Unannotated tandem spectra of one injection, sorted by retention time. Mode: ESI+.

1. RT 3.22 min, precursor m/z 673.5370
x 329.2430, int 100
x 367.2818, int 19
x 389.2635, int 6
x 613.4998, int 2
x 673.5364, int 64

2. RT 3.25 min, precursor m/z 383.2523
x 301.1419, int 6
x 323.2267, int 100
x 324.2291, int 3
x 341.2332, int 3
x 383.2543, int 54

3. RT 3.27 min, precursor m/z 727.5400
x 309.2100, int 10
x 323.2271, int 3
x 383.2517, int 5
x 443.2680, int 23
x 607.4963, int 3
x 667.5197, int 100
x 668.4028, int 3
x 727.5369, int 15

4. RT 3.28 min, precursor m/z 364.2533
x 253.2521, int 3
x 254.2565, int 3
x 255.2584, int 8
x 323.2256, int 100
x 327.2854, int 3
x 328.2936, int 4
x 329.2946, int 45
x 341.2401, int 4
x 347.3036, int 39
x 364.2506, int 6

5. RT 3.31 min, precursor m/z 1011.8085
x 635.4799, int 2
x 667.5181, int 67
x 727.4202, int 2
x 727.4659, int 3
x 727.5297, int 15
x 951.6002, int 8
x 951.6655, int 9
x 951.7684, int 14
x 951.8393, int 2
x 1011.8117, int 100

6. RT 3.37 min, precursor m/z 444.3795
x 59.0625, int 38
x 185.1174, int 3
x 301.1420, int 1
x 310.2181, int 3
x 315.2548, int 1
x 323.2268, int 2
x 324.2308, int 7
x 383.2531, int 1
x 384.2438, int 1
x 384.2608, int 1
x 403.2595, int 1
x 409.2606, int 1
x 409.3343, int 1
x 427.3749, int 2
x 444.3805, int 100

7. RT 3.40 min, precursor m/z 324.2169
x 113.0563, int 3
x 115.0769, int 7
x 129.0700, int 4
x 149.0225, int 42
x 205.0814, int 15
x 241.1507, int 3
x 247.2346, int 1
x 279.0951, int 9
x 279.1543, int 28
x 279.1685, int 14
x 282.1946, int 6
x 306.1947, int 8
x 307.2539, int 9
x 324.2198, int 100

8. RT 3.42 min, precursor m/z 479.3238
x 59.0620, int 8
x 88.1128, int 100
x 89.1163, int 21
x 149.0295, int 2
x 338.2000, int 4
x 372.1140, int 3
x 462.2200, int 3
x 479.3258, int 34

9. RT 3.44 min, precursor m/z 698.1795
x 498.1357, int 3
x 521.1368, int 17
x 587.2468, int 3
x 594.1630, int 14
x 594.1995, int 2
x 637.2721, int 2
x 637.3116, int 6
x 637.3445, int 5
x 638.1597, int 100
x 638.3124, int 64
x 656.1630, int 11
x 656.1940, int 4
x 681.2651, int 6
x 698.1837, int 78

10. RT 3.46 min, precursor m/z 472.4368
x 101.1144, int 8
x 102.1279, int 100
x 194.1055, int 3
x 194.1389, int 3
x 301.1445, int 11
x 413.2529, int 9
x 413.2699, int 49
x 431.2451, int 15
x 455.2866, int 2

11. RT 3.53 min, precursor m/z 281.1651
x 121.0288, int 3
x 122.0310, int 4
x 123.0339, int 3
x 149.0216, int 63
x 150.0264, int 89
x 151.0274, int 100
x 205.0864, int 4
x 206.0872, int 8
x 207.0901, int 17
x 281.1652, int 30

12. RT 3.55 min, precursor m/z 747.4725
x 177.0886, int 8
x 184.0722, int 5
x 276.0957, int 12
x 400.1535, int 6
x 413.2641, int 3
x 438.1999, int 12
x 456.2082, int 5
x 506.1960, int 36
x 544.2578, int 3
x 562.2529, int 45
x 600.3183, int 10
x 618.3129, int 100
x 674.3776, int 46
x 730.4509, int 23
x 747.4668, int 84

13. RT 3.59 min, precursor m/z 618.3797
x 88.1134, int 16
x 263.1247, int 1
x 277.0946, int 1
x 411.1714, int 1
x 425.3174, int 2
x 427.2975, int 1
x 455.3339, int 2
x 500.1518, int 1
x 515.1580, int 1
x 531.2558, int 1
x 531.2817, int 1
x 540.9599, int 1
x 558.1613, int 1
x 559.1611, int 5
x 600.3299, int 1
x 616.3978, int 1
x 618.3788, int 100

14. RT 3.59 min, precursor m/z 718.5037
x 184.0727, int 13
x 550.8113, int 1
x 557.1572, int 1
x 616.1771, int 23
x 617.1824, int 3
x 716.2103, int 1
x 718.5016, int 100

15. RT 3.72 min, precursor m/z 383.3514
x 67.0557, int 3
x 81.0704, int 3
x 109.1011, int 28
x 127.1115, int 8
x 301.1409, int 100
x 302.1419, int 4
x 323.2269, int 3
x 365.3335, int 10

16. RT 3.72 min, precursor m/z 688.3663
x 105.0710, int 5
x 149.0225, int 15
x 150.0280, int 3
x 167.0341, int 4
x 279.1574, int 10
x 280.1612, int 7
x 281.1624, int 4
x 285.1708, int 8
x 391.2841, int 37
x 392.2893, int 22
x 393.2877, int 19
x 395.2049, int 3
x 431.2306, int 22
x 511.2516, int 7
x 549.2678, int 16
x 551.2865, int 42
x 671.3448, int 59
x 688.3698, int 100

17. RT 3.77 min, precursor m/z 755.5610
x 126.0217, int 4
x 337.2524, int 6
x 355.2642, int 5
x 462.2659, int 28
x 480.2780, int 100
x 498.2869, int 55
x 738.5291, int 43
x 755.5579, int 57

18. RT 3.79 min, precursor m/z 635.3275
x 163.1103, int 2
x 219.1708, int 3
x 225.0582, int 1
x 241.1913, int 1
x 271.2072, int 1
x 279.1158, int 2
x 297.1150, int 1
x 305.0398, int 1
x 335.1768, int 2
x 361.0990, int 2
x 411.0890, int 1
x 467.1390, int 7
x 523.2012, int 13
x 577.4105, int 1
x 579.2644, int 20
x 635.3246, int 100

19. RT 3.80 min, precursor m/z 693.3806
x 59.0619, int 2
x 301.1395, int 6
x 302.1432, int 7
x 303.1458, int 4
x 413.2663, int 12
x 414.2689, int 21
x 415.2717, int 19
x 633.1667, int 1
x 693.3773, int 100

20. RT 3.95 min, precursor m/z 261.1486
x 54.9895, int 8
x 98.9750, int 100
x 99.9772, int 16
x 139.9969, int 9
x 140.9780, int 10
x 158.9981, int 41
x 159.0334, int 17
x 160.0018, int 18
x 160.0381, int 47
x 173.1299, int 15
x 184.1378, int 8
x 200.0169, int 11
x 201.0121, int 21
x 201.0331, int 8
x 220.0545, int 21
x 226.1780, int 11
x 243.0089, int 9
x 243.1585, int 9

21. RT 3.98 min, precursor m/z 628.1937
x 207.0327, int 4
x 223.0633, int 22
x 241.0736, int 2
x 266.9987, int 14
x 281.0529, int 16
x 297.0811, int 8
x 341.0184, int 15
x 355.0696, int 81
x 371.1019, int 100
x 429.0879, int 13
x 445.1223, int 28
x 593.1622, int 9
x 611.1727, int 5
x 611.3287, int 3
x 628.1960, int 83

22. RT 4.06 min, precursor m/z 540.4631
x 101.1082, int 3
x 102.1271, int 100
x 253.1045, int 6
x 261.1080, int 7
x 262.1137, int 4
x 262.9801, int 5
x 281.0482, int 4
x 356.8502, int 3
x 479.2863, int 4
x 496.2960, int 3
x 505.3968, int 3
x 505.4555, int 5
x 522.4117, int 5
x 522.4518, int 4
x 523.3861, int 3
x 523.4121, int 24
x 523.4344, int 6
x 523.4927, int 3

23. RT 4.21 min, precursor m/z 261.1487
x 98.9757, int 100
x 99.9801, int 40
x 140.0016, int 40
x 141.0088, int 47
x 159.0018, int 40
x 159.0322, int 19
x 159.9914, int 20
x 160.0375, int 5
x 201.0208, int 23
x 202.1028, int 23

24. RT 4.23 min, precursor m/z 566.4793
x 88.1134, int 21
x 135.1136, int 1
x 265.2014, int 1
x 301.1392, int 3
x 369.3497, int 44
x 419.3506, int 4
x 461.3616, int 3
x 478.9764, int 2
x 479.3503, int 4
x 531.4100, int 2
x 531.5027, int 2
x 548.4600, int 1
x 549.3462, int 1
x 566.4744, int 100

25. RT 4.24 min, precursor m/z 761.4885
x 179.1090, int 4
x 184.0743, int 4
x 219.1737, int 57
x 413.2757, int 5
x 550.5201, int 3
x 550.5322, int 3
x 568.5456, int 2
x 598.2883, int 4
x 614.1868, int 6
x 632.3403, int 4
x 688.3847, int 4
x 701.3902, int 13
x 744.4222, int 6
x 744.4581, int 8
x 744.5069, int 1
x 744.5701, int 13
x 761.4888, int 100

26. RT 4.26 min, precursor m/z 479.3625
x 88.1127, int 100
x 89.1159, int 23
x 153.0547, int 3
x 321.2433, int 2
x 391.3197, int 3
x 419.3508, int 10
x 461.3596, int 6

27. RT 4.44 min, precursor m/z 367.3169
x 88.1129, int 96
x 89.1163, int 34
x 301.1434, int 2
x 322.3112, int 6
x 367.3174, int 100

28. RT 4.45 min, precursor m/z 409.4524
x 57.0725, int 2
x 71.0865, int 3
x 113.1326, int 2
x 149.0227, int 80
x 150.0261, int 42
x 167.0336, int 12
x 168.0368, int 6
x 262.1529, int 3
x 279.1609, int 4
x 280.1622, int 8
x 392.2850, int 94
x 409.4526, int 100

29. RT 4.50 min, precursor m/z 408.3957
x 71.0868, int 3
x 113.1321, int 3
x 149.0228, int 100
x 167.0331, int 15
x 261.1483, int 4
x 279.1585, int 11
x 391.2843, int 59

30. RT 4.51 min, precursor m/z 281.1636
x 121.0302, int 5
x 122.0309, int 3
x 123.0350, int 3
x 149.0233, int 65
x 150.0265, int 79
x 151.0277, int 100
x 205.0851, int 4
x 206.0901, int 9
x 207.0910, int 20
x 281.1643, int 27

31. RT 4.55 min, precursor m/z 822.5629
x 184.0718, int 11
x 350.1705, int 4
x 351.1685, int 2
x 568.3349, int 2
x 569.3374, int 3
x 787.5104, int 11
x 804.5510, int 48
x 805.5354, int 2
x 822.5550, int 100

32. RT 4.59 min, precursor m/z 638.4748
x 301.1415, int 34
x 360.3238, int 2
x 377.0921, int 3
x 621.3113, int 100
x 638.4767, int 8

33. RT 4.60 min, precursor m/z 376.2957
x 95.0857, int 5
x 97.0776, int 3
x 98.0765, int 14
x 98.9753, int 11
x 109.1058, int 11
x 157.0833, int 18
x 256.9603, int 93
x 267.2581, int 23
x 274.9470, int 12
x 313.9457, int 6
x 314.0432, int 6
x 341.2448, int 20
x 341.2886, int 13
x 341.3016, int 67
x 341.3264, int 7
x 359.3221, int 100

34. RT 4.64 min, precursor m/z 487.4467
x 59.0627, int 42
x 97.0764, int 10
x 209.0810, int 3
x 223.0988, int 1
x 427.2668, int 4
x 427.3646, int 2
x 445.3662, int 18
x 469.3757, int 13
x 487.4447, int 100

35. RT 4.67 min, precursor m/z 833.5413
x 184.0738, int 2
x 219.1717, int 5
x 335.1769, int 1
x 361.0963, int 1
x 362.1719, int 2
x 417.1593, int 64
x 418.1624, int 2
x 486.2210, int 2
x 498.2217, int 1
x 524.2741, int 2
x 592.2653, int 11
x 648.3329, int 5
x 704.3906, int 6
x 760.4651, int 2
x 798.5075, int 2
x 833.5441, int 100

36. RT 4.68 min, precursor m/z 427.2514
x 88.1133, int 7
x 105.0302, int 1
x 164.9851, int 10
x 179.0020, int 17
x 180.9808, int 3
x 194.9949, int 3
x 247.0625, int 10
x 261.0757, int 8
x 322.9338, int 1
x 322.9922, int 3
x 329.1370, int 4
x 341.1330, int 2
x 344.9790, int 2
x 369.2148, int 1
x 383.1748, int 6
x 409.3687, int 2
x 410.4150, int 6
x 427.2496, int 100

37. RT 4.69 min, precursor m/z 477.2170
x 159.0800, int 3
x 193.0404, int 3
x 213.1624, int 4
x 215.1426, int 10
x 223.0519, int 17
x 243.1737, int 4
x 271.2056, int 19
x 279.1141, int 31
x 305.0331, int 17
x 335.1774, int 56
x 361.0966, int 39
x 417.1590, int 100
x 477.2178, int 7

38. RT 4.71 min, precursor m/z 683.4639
x 510.1867, int 7
x 511.1897, int 11
x 566.2526, int 6
x 567.2514, int 13
x 621.3148, int 4
x 622.3134, int 17
x 623.3164, int 100
x 643.2897, int 6
x 683.4652, int 16

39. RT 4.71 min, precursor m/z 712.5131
x 88.1133, int 27
x 89.1144, int 11
x 90.1229, int 4
x 184.0694, int 3
x 184.0812, int 5
x 621.3121, int 13
x 624.3010, int 7
x 643.2863, int 7
x 643.3088, int 5
x 644.2873, int 33
x 644.3104, int 13
x 652.1143, int 3
x 694.3652, int 55
x 694.4818, int 7
x 695.4175, int 9
x 695.4286, int 5
x 712.5081, int 100

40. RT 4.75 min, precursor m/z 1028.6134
x 391.2849, int 2
x 509.1859, int 3
x 565.2479, int 7
x 621.3105, int 100
x 638.3373, int 46
x 1028.6150, int 19

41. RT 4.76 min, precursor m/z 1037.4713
x 417.1570, int 21
x 509.1840, int 7
x 565.2462, int 12
x 621.3129, int 100
x 645.3257, int 2
x 646.2975, int 3
x 977.4638, int 3
x 1037.4656, int 66

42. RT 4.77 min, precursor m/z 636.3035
x 184.0759, int 9
x 219.1776, int 13
x 335.2517, int 32
x 509.1866, int 5
x 601.4734, int 16
x 619.2866, int 100
x 619.4487, int 44
x 619.4883, int 33
x 621.3053, int 79
x 621.3267, int 54
x 622.3210, int 28

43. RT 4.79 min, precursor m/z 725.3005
x 622.3156, int 3
x 623.3121, int 4
x 624.3199, int 8
x 643.2920, int 100
x 684.2410, int 3
x 725.2927, int 58

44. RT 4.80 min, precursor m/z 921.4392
x 301.1406, int 18
x 643.2924, int 100
x 921.4431, int 70

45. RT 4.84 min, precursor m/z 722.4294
x 101.1079, int 2
x 102.1282, int 27
x 509.1860, int 5
x 565.2484, int 4
x 621.3118, int 67
x 722.4268, int 100

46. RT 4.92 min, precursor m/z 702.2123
x 184.0729, int 23
x 223.0642, int 8
x 266.9954, int 5
x 281.0512, int 12
x 297.0824, int 4
x 341.0176, int 13
x 355.0712, int 31
x 371.1003, int 36
x 429.0909, int 27
x 445.1207, int 26
x 643.2971, int 38
x 644.2953, int 3
x 667.1701, int 4
x 667.1935, int 3
x 685.2204, int 2
x 685.4725, int 3
x 685.5134, int 4
x 702.2190, int 100

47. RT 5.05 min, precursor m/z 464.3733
x 74.0978, int 42
x 167.0696, int 2
x 177.0838, int 2
x 301.1396, int 3
x 343.0159, int 2
x 391.2811, int 2
x 400.3608, int 2
x 404.3578, int 4
x 423.3239, int 19
x 429.2667, int 1
x 431.0886, int 2
x 446.3708, int 12
x 447.1189, int 4
x 447.2093, int 3
x 447.2809, int 2
x 447.3611, int 1
x 447.3994, int 2
x 464.3773, int 100

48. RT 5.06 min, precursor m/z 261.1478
x 98.9746, int 100
x 99.9739, int 8
x 99.9866, int 8
x 110.1053, int 17
x 140.0070, int 19
x 141.0057, int 24
x 158.9992, int 23
x 159.0422, int 10

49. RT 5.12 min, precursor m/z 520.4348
x 59.0609, int 2
x 88.1138, int 56
x 102.1291, int 3
x 130.1275, int 2
x 130.1630, int 5
x 184.0716, int 10
x 386.2942, int 7
x 414.2725, int 13
x 419.3358, int 2
x 443.2620, int 3
x 443.3407, int 4
x 447.2707, int 3
x 460.4175, int 4
x 503.2983, int 4
x 503.3235, int 21
x 503.3869, int 6
x 503.4819, int 2
x 520.4354, int 100

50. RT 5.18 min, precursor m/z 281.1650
x 121.0258, int 3
x 122.0306, int 6
x 123.0357, int 4
x 149.0218, int 66
x 150.0263, int 87
x 151.0278, int 100
x 205.0872, int 5
x 206.0905, int 7
x 207.0894, int 19
x 281.1649, int 20

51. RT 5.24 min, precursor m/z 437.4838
x 88.1125, int 7
x 149.0263, int 2
x 217.0529, int 2
x 235.0637, int 2
x 261.0408, int 7
x 269.2974, int 1
x 275.1675, int 2
x 279.0435, int 1
x 279.0506, int 1
x 350.3353, int 1
x 377.1260, int 17
x 378.1350, int 3
x 392.2842, int 2
x 392.2975, int 2
x 395.1408, int 1
x 419.2356, int 1
x 420.3124, int 2
x 437.4834, int 100

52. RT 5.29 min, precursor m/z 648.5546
x 193.1186, int 3
x 245.1556, int 2
x 337.2502, int 8
x 337.2703, int 3
x 355.2624, int 54
x 373.2729, int 72
x 391.2815, int 100
x 613.5296, int 4
x 631.5213, int 11
x 631.5547, int 2
x 648.5565, int 61

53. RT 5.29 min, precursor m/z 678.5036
x 133.0920, int 1
x 184.0725, int 19
x 313.2799, int 1
x 341.3014, int 1
x 580.5426, int 5
x 616.1614, int 1
x 617.1748, int 4
x 618.1812, int 28
x 618.2236, int 1
x 620.1812, int 1
x 637.5093, int 1
x 637.5295, int 2
x 661.4536, int 6
x 678.4984, int 100

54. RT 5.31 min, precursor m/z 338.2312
x 59.0623, int 100
x 60.0660, int 11
x 60.0826, int 14
x 83.0858, int 3
x 149.0230, int 5
x 167.0888, int 2
x 205.0748, int 4
x 255.1705, int 3
x 256.9645, int 7
x 279.1574, int 3
x 280.0970, int 4
x 280.1776, int 2
x 296.1871, int 3
x 303.3027, int 11
x 321.3148, int 2
x 321.3308, int 2

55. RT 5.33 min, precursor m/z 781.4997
x 184.0679, int 1
x 540.4688, int 5
x 540.4902, int 2
x 598.5133, int 1
x 664.4674, int 13
x 722.4774, int 2
x 723.5424, int 42
x 781.4998, int 100

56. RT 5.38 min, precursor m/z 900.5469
x 623.5064, int 85
x 723.5485, int 4
x 840.4783, int 4
x 840.5208, int 3
x 842.5245, int 2
x 883.5319, int 19
x 900.5483, int 100

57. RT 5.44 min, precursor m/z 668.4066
x 159.0801, int 8
x 215.1413, int 5
x 231.0797, int 4
x 251.1069, int 2
x 253.1206, int 9
x 271.2103, int 3
x 483.1853, int 3
x 539.2374, int 2
x 539.2646, int 5
x 595.3190, int 27
x 623.3613, int 2
x 651.3823, int 100

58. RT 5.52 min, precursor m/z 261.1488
x 98.9741, int 100
x 99.9795, int 47
x 140.0016, int 22
x 142.0325, int 22
x 156.1082, int 31
x 158.9950, int 73
x 160.0021, int 8
x 201.0552, int 18
x 202.1082, int 27
x 244.1186, int 29
x 244.2095, int 20

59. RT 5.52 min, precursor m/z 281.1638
x 121.0276, int 4
x 122.0335, int 4
x 123.0329, int 3
x 149.0227, int 55
x 150.0260, int 80
x 151.0281, int 100
x 205.0825, int 4
x 206.0907, int 8
x 207.0903, int 19
x 281.1632, int 25

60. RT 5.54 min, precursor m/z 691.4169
x 184.0728, int 82
x 185.0755, int 29
x 186.0778, int 11
x 301.1402, int 31
x 413.2668, int 100
x 673.5569, int 3
x 689.3599, int 2
x 691.4105, int 49

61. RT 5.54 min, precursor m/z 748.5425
x 184.0737, int 15
x 185.0742, int 2
x 301.1406, int 100
x 302.1443, int 48
x 469.3641, int 29
x 470.3695, int 47
x 689.5512, int 3
x 690.5624, int 61

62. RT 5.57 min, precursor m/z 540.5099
x 59.0633, int 20
x 88.1134, int 1
x 89.1121, int 2
x 161.0982, int 1
x 264.2701, int 2
x 435.4453, int 2
x 453.3815, int 1
x 540.5145, int 100

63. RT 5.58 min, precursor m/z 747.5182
x 184.0713, int 11
x 301.1410, int 100
x 469.3644, int 62
x 575.5068, int 10
x 689.5613, int 36
x 743.5704, int 6
x 747.5246, int 79

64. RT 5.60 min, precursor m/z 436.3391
x 71.0834, int 2
x 71.0909, int 2
x 95.0821, int 1
x 105.0315, int 2
x 149.0229, int 33
x 167.0260, int 3
x 167.0346, int 6
x 235.0625, int 4
x 261.0432, int 10
x 261.0539, int 2
x 261.1481, int 7
x 279.0587, int 1
x 377.1236, int 21
x 391.2809, int 41
x 395.1100, int 6
x 419.3145, int 29
x 419.3626, int 8
x 436.3452, int 100

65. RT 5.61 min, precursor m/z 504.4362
x 59.0588, int 1
x 88.1154, int 1
x 114.0937, int 1
x 138.0696, int 8
x 149.0212, int 6
x 149.0353, int 2
x 174.1216, int 1
x 180.0811, int 1
x 220.1146, int 1
x 391.2700, int 3
x 391.2911, int 4
x 403.3557, int 1
x 446.3781, int 24
x 446.4110, int 1
x 469.3543, int 2
x 469.3895, int 2
x 487.2785, int 5
x 504.4352, int 100

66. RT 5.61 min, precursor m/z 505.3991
x 59.0624, int 34
x 115.0848, int 2
x 138.0642, int 2
x 149.0222, int 2
x 180.0755, int 3
x 227.1268, int 2
x 399.3449, int 2
x 417.3649, int 1
x 447.3851, int 10
x 505.3991, int 100

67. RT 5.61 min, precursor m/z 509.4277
x 59.0626, int 25
x 119.0274, int 3
x 151.0723, int 1
x 165.0887, int 2
x 179.1049, int 2
x 193.1250, int 3
x 251.1709, int 4
x 293.2238, int 4
x 301.1375, int 4
x 321.2433, int 3
x 373.3161, int 2
x 391.2814, int 2
x 391.3302, int 1
x 409.3227, int 6
x 451.3802, int 28
x 468.3580, int 1
x 507.7925, int 4
x 509.4330, int 100

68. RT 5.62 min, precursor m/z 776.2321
x 184.0725, int 8
x 223.0640, int 4
x 266.9973, int 3
x 281.0505, int 8
x 297.0888, int 3
x 341.0216, int 9
x 355.0687, int 21
x 371.1012, int 27
x 429.0883, int 10
x 429.1060, int 3
x 445.1198, int 18
x 503.1115, int 10
x 519.1265, int 3
x 593.4527, int 27
x 717.4128, int 3
x 717.4509, int 30
x 741.1934, int 12
x 776.2310, int 100

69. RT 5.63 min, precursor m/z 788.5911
x 184.0733, int 12
x 599.4998, int 5
x 730.5388, int 100
x 788.5848, int 56

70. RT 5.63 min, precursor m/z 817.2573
x 59.0636, int 5
x 179.1059, int 20
x 184.0724, int 26
x 219.1743, int 52
x 470.2234, int 9
x 526.2861, int 4
x 576.2836, int 5
x 632.3494, int 4
x 688.3914, int 9
x 698.4340, int 4
x 730.5404, int 100
x 744.4532, int 10
x 782.5154, int 10
x 799.5731, int 4
x 800.4909, int 6
x 800.5252, int 45
x 802.5367, int 6
x 817.2586, int 69

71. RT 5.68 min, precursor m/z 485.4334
x 59.0628, int 32
x 256.2663, int 1
x 301.1386, int 5
x 485.4326, int 100

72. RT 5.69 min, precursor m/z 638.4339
x 88.1129, int 19
x 223.0479, int 3
x 335.1825, int 3
x 453.1154, int 4
x 509.1857, int 17
x 565.2448, int 12
x 621.3071, int 100
x 638.4342, int 100

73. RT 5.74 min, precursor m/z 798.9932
x 113.1348, int 18
x 149.0227, int 33
x 149.0321, int 5
x 150.0256, int 6
x 167.0321, int 8
x 184.0752, int 51
x 185.0740, int 3
x 391.2792, int 100
x 391.3004, int 29
x 392.2667, int 22
x 392.3026, int 5
x 497.3434, int 11
x 697.2955, int 15
x 740.4700, int 7
x 740.5679, int 3
x 780.5903, int 10
x 781.5389, int 31

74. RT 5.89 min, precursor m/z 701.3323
x 184.0720, int 100
x 343.2100, int 16
x 531.3975, int 19
x 549.4013, int 5
x 550.4224, int 20
x 560.4562, int 5
x 684.4903, int 41

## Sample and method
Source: Mus musculus
Treatment: high-fat diet
Time: 16 weeks of age
Material: plasma
Strain: C57BL/6
Data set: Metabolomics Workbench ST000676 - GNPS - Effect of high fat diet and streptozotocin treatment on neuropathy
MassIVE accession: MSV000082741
